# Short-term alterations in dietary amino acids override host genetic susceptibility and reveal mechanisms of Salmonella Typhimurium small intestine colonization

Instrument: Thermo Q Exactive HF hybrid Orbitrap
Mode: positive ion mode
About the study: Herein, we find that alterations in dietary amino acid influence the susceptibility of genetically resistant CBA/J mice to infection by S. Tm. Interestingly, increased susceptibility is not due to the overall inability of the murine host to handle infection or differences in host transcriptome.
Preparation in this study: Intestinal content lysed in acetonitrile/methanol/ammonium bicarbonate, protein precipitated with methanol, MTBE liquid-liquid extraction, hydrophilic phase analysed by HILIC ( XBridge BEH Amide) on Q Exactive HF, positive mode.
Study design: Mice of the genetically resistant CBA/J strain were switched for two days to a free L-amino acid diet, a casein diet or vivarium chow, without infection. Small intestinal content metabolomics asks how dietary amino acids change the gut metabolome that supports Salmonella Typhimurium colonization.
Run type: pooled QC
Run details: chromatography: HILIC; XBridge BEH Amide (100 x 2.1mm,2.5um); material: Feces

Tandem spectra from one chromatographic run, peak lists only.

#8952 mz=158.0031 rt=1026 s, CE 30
tall [above 50% of base peak] at m/z 125.003 106.992.
medium [10-50%] at m/z 102.091 97.008 78.997.
short [below 10%] at m/z 121.914.

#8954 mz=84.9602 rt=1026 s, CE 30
tall [above 50% of base peak] at m/z 84.960.
medium [10-50%] at m/z 68.050 56.965.

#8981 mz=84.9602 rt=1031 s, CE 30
tall [above 50% of base peak] at m/z 84.960.
medium [10-50%] at m/z 56.965.
short [below 10%] at m/z 68.809 68.050 59.303 58.321 53.500.

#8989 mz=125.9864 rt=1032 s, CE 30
tall [above 50% of base peak] at m/z 84.960.
short [below 10%] at m/z 102.971.

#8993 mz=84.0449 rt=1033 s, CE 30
tall [above 50% of base peak] at m/z 84.045.
medium [10-50%] at m/z 56.050.

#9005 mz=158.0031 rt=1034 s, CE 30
tall [above 50% of base peak] at m/z 106.992.
medium [10-50%] at m/z 125.003 102.092 97.008 78.997.
short [below 10%] at m/z 151.179 145.075.

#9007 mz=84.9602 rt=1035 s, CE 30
tall [above 50% of base peak] at m/z 84.960.
medium [10-50%] at m/z 56.965.

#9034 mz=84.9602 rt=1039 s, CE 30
tall [above 50% of base peak] at m/z 84.960.
medium [10-50%] at m/z 56.965.
short [below 10%] at m/z 73.983 68.050.

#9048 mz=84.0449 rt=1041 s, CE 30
tall [above 50% of base peak] at m/z 84.045.
medium [10-50%] at m/z 56.050.
short [below 10%] at m/z 53.021.

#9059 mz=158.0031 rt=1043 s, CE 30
tall [above 50% of base peak] at m/z 125.003 106.992.
medium [10-50%] at m/z 102.091 97.008 78.997.
short [below 10%] at m/z 63.002.

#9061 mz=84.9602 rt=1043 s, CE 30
tall [above 50% of base peak] at m/z 84.960.
medium [10-50%] at m/z 56.965.
short [below 10%] at m/z 78.101.

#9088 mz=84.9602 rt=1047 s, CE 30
tall [above 50% of base peak] at m/z 84.960.
medium [10-50%] at m/z 56.965.
short [below 10%] at m/z 66.011 52.908 52.904 50.923.

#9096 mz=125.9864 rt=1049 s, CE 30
tall [above 50% of base peak] at m/z 84.960.
short [below 10%] at m/z 102.970.

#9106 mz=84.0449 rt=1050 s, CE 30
tall [above 50% of base peak] at m/z 84.045.
medium [10-50%] at m/z 56.050.

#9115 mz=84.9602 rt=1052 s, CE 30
tall [above 50% of base peak] at m/z 84.960.
medium [10-50%] at m/z 56.965.
short [below 10%] at m/z 68.050 54.070.

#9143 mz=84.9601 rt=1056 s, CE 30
tall [above 50% of base peak] at m/z 84.960.
medium [10-50%] at m/z 68.050 56.965.

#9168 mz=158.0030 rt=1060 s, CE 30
tall [above 50% of base peak] at m/z 125.002 106.992.
medium [10-50%] at m/z 102.092 97.008 78.997.

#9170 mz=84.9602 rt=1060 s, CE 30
tall [above 50% of base peak] at m/z 84.960.
medium [10-50%] at m/z 68.050 56.965.
short [below 10%] at m/z 70.980.

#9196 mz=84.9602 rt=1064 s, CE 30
tall [above 50% of base peak] at m/z 84.960.
medium [10-50%] at m/z 56.965.

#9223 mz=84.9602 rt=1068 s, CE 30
tall [above 50% of base peak] at m/z 84.960.
medium [10-50%] at m/z 56.965.
short [below 10%] at m/z 58.989 56.075.

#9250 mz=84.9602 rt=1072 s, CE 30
tall [above 50% of base peak] at m/z 84.960.
medium [10-50%] at m/z 56.965.
short [below 10%] at m/z 68.050.

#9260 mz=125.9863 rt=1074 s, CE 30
tall [above 50% of base peak] at m/z 84.960.
short [below 10%] at m/z 102.971.

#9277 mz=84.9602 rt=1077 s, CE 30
tall [above 50% of base peak] at m/z 84.960.
medium [10-50%] at m/z 68.049 56.965.
short [below 10%] at m/z 57.923.

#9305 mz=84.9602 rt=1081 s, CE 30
tall [above 50% of base peak] at m/z 84.960.
medium [10-50%] at m/z 68.050 56.965.

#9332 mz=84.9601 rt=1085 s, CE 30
tall [above 50% of base peak] at m/z 84.960.
medium [10-50%] at m/z 56.965.

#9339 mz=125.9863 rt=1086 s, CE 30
tall [above 50% of base peak] at m/z 84.960.
short [below 10%] at m/z 102.970.

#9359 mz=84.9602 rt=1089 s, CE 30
tall [above 50% of base peak] at m/z 84.960.
medium [10-50%] at m/z 79.029 56.965.

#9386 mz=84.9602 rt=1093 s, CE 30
tall [above 50% of base peak] at m/z 84.960.
medium [10-50%] at m/z 68.050 56.965.

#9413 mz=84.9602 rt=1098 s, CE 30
tall [above 50% of base peak] at m/z 84.960.
medium [10-50%] at m/z 68.050 56.965.

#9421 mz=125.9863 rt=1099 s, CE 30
tall [above 50% of base peak] at m/z 84.960.
short [below 10%] at m/z 102.970.

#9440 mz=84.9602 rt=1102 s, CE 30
tall [above 50% of base peak] at m/z 84.960.
medium [10-50%] at m/z 68.050 56.965.

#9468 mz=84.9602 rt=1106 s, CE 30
tall [above 50% of base peak] at m/z 84.960.
medium [10-50%] at m/z 68.050 56.965.

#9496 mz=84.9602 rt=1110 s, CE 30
tall [above 50% of base peak] at m/z 84.960.
medium [10-50%] at m/z 56.965.

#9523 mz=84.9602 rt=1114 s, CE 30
tall [above 50% of base peak] at m/z 84.960.
medium [10-50%] at m/z 68.050 56.965.
short [below 10%] at m/z 59.965.

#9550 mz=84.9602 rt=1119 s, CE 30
tall [above 50% of base peak] at m/z 84.960.
medium [10-50%] at m/z 68.050 62.956 56.965.

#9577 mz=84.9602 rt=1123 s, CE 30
tall [above 50% of base peak] at m/z 84.960.
medium [10-50%] at m/z 56.965.
short [below 10%] at m/z 68.050.

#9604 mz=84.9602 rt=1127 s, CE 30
tall [above 50% of base peak] at m/z 84.960.
medium [10-50%] at m/z 68.049 56.965.
short [below 10%] at m/z 76.056.

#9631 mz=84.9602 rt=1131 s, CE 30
tall [above 50% of base peak] at m/z 84.960.
medium [10-50%] at m/z 73.091 68.050 56.965.

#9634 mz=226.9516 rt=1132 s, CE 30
tall [above 50% of base peak] at m/z 90.977.
medium [10-50%] at m/z 158.964.
short [below 10%] at m/z 77.492 60.985 56.213.

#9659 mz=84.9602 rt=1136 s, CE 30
tall [above 50% of base peak] at m/z 84.960.
medium [10-50%] at m/z 56.965.

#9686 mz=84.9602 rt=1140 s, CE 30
tall [above 50% of base peak] at m/z 84.960.
medium [10-50%] at m/z 56.965.

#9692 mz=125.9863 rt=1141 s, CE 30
tall [above 50% of base peak] at m/z 84.960.
short [below 10%] at m/z 102.971.

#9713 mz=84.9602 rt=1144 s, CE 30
tall [above 50% of base peak] at m/z 84.960.
medium [10-50%] at m/z 68.050 56.965.

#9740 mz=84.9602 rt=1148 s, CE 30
tall [above 50% of base peak] at m/z 84.960.
medium [10-50%] at m/z 68.050 56.965.

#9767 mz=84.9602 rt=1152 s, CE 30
tall [above 50% of base peak] at m/z 84.960.
medium [10-50%] at m/z 68.050 56.965.

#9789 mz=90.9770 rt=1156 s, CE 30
tall [above 50% of base peak] at m/z 80.961 79.573 78.838 58.957.

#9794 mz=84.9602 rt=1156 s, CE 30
tall [above 50% of base peak] at m/z 84.960.
medium [10-50%] at m/z 56.965.

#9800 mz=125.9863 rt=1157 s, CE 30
tall [above 50% of base peak] at m/z 84.960.
short [below 10%] at m/z 102.970.

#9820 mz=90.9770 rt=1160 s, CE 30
tall [above 50% of base peak] at m/z 81.341 71.603 60.830 52.215 51.954 50.014.

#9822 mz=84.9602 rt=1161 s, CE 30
tall [above 50% of base peak] at m/z 84.960.
medium [10-50%] at m/z 68.050 56.965.
short [below 10%] at m/z 55.907.

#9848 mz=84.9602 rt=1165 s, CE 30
tall [above 50% of base peak] at m/z 84.960.
medium [10-50%] at m/z 56.965.

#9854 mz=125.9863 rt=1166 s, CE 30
tall [above 50% of base peak] at m/z 84.960.
short [below 10%] at m/z 102.971.

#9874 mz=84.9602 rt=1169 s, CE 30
tall [above 50% of base peak] at m/z 84.960.
medium [10-50%] at m/z 68.050 56.965 55.985.
short [below 10%] at m/z 74.038.

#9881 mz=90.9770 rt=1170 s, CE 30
tall [above 50% of base peak] at m/z 88.926 88.907 86.989 80.104 78.912 78.006 64.024 60.064 56.033 51.058.

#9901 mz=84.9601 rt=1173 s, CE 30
tall [above 50% of base peak] at m/z 84.960.
medium [10-50%] at m/z 68.050 56.965.
short [below 10%] at m/z 54.041.

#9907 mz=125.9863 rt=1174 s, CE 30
tall [above 50% of base peak] at m/z 84.960.
short [below 10%] at m/z 102.970.

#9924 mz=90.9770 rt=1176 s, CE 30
tall [above 50% of base peak] at m/z 73.563 62.418 57.658 57.568 56.360.

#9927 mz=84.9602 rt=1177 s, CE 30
tall [above 50% of base peak] at m/z 84.960.
medium [10-50%] at m/z 68.050 56.965.
short [below 10%] at m/z 57.928 54.013.

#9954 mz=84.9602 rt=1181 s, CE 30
tall [above 50% of base peak] at m/z 84.960.
medium [10-50%] at m/z 56.965.

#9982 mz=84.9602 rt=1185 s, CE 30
tall [above 50% of base peak] at m/z 84.960.
medium [10-50%] at m/z 56.965.
short [below 10%] at m/z 50.989.

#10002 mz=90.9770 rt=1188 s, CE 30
tall [above 50% of base peak] at m/z 75.902 64.997 50.027.

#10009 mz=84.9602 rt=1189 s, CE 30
tall [above 50% of base peak] at m/z 84.960.
medium [10-50%] at m/z 68.050 56.965.

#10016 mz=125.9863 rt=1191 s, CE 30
tall [above 50% of base peak] at m/z 84.960.
short [below 10%] at m/z 102.971.

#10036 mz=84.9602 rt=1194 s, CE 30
tall [above 50% of base peak] at m/z 84.960.
medium [10-50%] at m/z 68.049 56.965.

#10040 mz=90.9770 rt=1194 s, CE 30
tall [above 50% of base peak] at m/z 73.113 58.196.

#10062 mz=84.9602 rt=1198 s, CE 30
tall [above 50% of base peak] at m/z 84.960.
medium [10-50%] at m/z 56.965.
short [below 10%] at m/z 74.043.

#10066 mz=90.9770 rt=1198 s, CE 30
tall [above 50% of base peak] at m/z 52.173.

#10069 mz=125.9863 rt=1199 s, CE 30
tall [above 50% of base peak] at m/z 84.960.
short [below 10%] at m/z 102.970.

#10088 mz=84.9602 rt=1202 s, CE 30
tall [above 50% of base peak] at m/z 84.960.
medium [10-50%] at m/z 56.965.

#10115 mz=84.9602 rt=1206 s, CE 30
tall [above 50% of base peak] at m/z 84.960.
medium [10-50%] at m/z 68.050 56.965.
short [below 10%] at m/z 80.093.

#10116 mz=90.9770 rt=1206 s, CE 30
tall [above 50% of base peak] at m/z 57.895 51.687.

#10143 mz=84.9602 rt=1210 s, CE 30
tall [above 50% of base peak] at m/z 84.960.
medium [10-50%] at m/z 68.050 56.965.
short [below 10%] at m/z 59.886.

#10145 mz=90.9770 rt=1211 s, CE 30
tall [above 50% of base peak] at m/z 54.098 50.609.

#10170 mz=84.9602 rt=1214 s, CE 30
tall [above 50% of base peak] at m/z 84.960.
medium [10-50%] at m/z 68.049 56.965.
short [below 10%] at m/z 56.986.

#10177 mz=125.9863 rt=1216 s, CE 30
tall [above 50% of base peak] at m/z 84.960.
short [below 10%] at m/z 102.971.

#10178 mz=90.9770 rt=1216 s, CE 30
tall [above 50% of base peak] at m/z 77.327 50.953.

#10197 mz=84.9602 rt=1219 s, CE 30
tall [above 50% of base peak] at m/z 84.960.
medium [10-50%] at m/z 68.050 56.965.

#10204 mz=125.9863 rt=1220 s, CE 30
tall [above 50% of base peak] at m/z 84.960.
short [below 10%] at m/z 102.971.

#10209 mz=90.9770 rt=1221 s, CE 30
tall [above 50% of base peak] at m/z 77.471 72.561.

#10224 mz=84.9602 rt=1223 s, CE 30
tall [above 50% of base peak] at m/z 84.960.
medium [10-50%] at m/z 68.050 56.965.

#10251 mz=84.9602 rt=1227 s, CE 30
tall [above 50% of base peak] at m/z 84.960.
medium [10-50%] at m/z 68.050 56.965.

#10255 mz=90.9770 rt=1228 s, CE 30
tall [above 50% of base peak] at m/z 83.385 70.773 63.509 63.325 61.867 52.045.

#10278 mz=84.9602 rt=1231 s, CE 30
tall [above 50% of base peak] at m/z 84.960.
medium [10-50%] at m/z 68.050 56.965.

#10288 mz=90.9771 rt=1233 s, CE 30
tall [above 50% of base peak] at m/z 79.954 57.309 55.363.

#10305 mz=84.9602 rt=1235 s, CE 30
tall [above 50% of base peak] at m/z 84.960.
medium [10-50%] at m/z 56.965 53.971.

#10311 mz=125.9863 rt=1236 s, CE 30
tall [above 50% of base peak] at m/z 84.960.
short [below 10%] at m/z 102.971.

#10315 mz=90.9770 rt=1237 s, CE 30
tall [above 50% of base peak] at m/z 91.054.

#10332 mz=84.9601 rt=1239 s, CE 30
tall [above 50% of base peak] at m/z 84.960.
medium [10-50%] at m/z 68.050 56.965.

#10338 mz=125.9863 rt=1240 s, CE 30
tall [above 50% of base peak] at m/z 84.960.
short [below 10%] at m/z 102.970.

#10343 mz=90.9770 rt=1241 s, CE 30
tall [above 50% of base peak] at m/z 61.485 54.928.

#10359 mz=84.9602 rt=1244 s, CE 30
tall [above 50% of base peak] at m/z 84.960.
medium [10-50%] at m/z 68.050 56.965.
short [below 10%] at m/z 74.011.

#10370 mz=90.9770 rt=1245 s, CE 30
tall [above 50% of base peak] at m/z 86.278.

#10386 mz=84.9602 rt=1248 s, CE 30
tall [above 50% of base peak] at m/z 84.960.
medium [10-50%] at m/z 81.902 68.050 56.965.

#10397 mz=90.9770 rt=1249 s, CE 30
tall [above 50% of base peak] at m/z 88.939 68.325 65.586 60.109 58.866 57.309 53.532.

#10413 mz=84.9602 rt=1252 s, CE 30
tall [above 50% of base peak] at m/z 84.960.
medium [10-50%] at m/z 68.050 56.965.

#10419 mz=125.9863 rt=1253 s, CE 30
tall [above 50% of base peak] at m/z 84.960.
short [below 10%] at m/z 102.970 52.020.

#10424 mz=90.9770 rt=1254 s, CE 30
tall [above 50% of base peak] at m/z 71.239 52.548 51.520.

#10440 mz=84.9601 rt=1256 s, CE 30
tall [above 50% of base peak] at m/z 84.960.
medium [10-50%] at m/z 59.048 56.965 56.050.

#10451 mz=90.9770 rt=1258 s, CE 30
tall [above 50% of base peak] at m/z 57.473 53.207.

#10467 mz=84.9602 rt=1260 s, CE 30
tall [above 50% of base peak] at m/z 84.960.
medium [10-50%] at m/z 78.641 73.202 65.541 64.692 56.965.
